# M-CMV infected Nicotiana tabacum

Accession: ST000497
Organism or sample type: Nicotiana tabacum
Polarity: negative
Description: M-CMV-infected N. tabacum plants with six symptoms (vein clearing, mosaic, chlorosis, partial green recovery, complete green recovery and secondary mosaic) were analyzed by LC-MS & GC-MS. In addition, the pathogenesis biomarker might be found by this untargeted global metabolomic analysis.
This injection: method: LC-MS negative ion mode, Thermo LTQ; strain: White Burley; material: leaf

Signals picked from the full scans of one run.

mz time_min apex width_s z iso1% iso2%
454.0 1.59 1.3e3 4 1 24 -
595.1 1.59 9.9e2 2 - - -
206.9 1.60 7.0e3 2 1 19 -
361.9 1.60 5.1e3 2 1 32 -
599.9 1.60 4.8e3 2 1 29 -
433.3 1.60 3.3e3 2 - - -
339.1 1.60 2.8e3 2 1 31 -
434.9 1.60 2.1e3 4 - - -
416.9 1.60 1.8e3 2 - - -
335.0 1.60 1.8e3 3 1 33 -
341.1 1.60 1.2e3 2 - - -
321.1 1.60 1.1e3 2 - - -
399.7 1.60 1.1e3 2 - - -
637.2 1.60 1.0e3 3 1 43 -
621.2 1.60 9.3e2 1 - - -
269.2 1.60 4.4e3 3 - - -
180.0 1.60 4.1e3 3 - - -
170.0 1.60 3.8e3 2 - - -
268.1 1.60 1.4e3 2 - - -
194.0 1.60 1.0e3 33 - - -
174.1 1.60 9.9e2 2 - - -
489.9 1.60 9.8e2 2 1 45 -
427.4 1.60 9.5e2 3 - - -
437.1 1.61 1.2e3 3 1 48 -
414.1 1.61 9.6e2 5 - - -
414.8 1.62 3.8e3 3 - - -
176.1 1.62 2.7e3 4 - - -
372.3 1.62 2.5e3 3 - - -
175.0 1.62 2.1e3 3 - - -
415.9 1.62 1.9e3 2 - - -
421.3 1.62 1.7e3 3 - - -
217.0 1.62 1.5e3 3 - - -
377.2 1.62 1.4e3 2 - - -
691.3 1.62 1.3e3 4 - - -
314.3 1.62 1.0e3 6 - - -
329.1 1.63 2.9e3 2 - - -
380.3 1.63 2.4e3 2 - - -
195.9 1.63 1.1e3 5 - - -
290.2 1.63 1.1e3 3 - - -
400.3 1.63 1.0e3 4 - - -
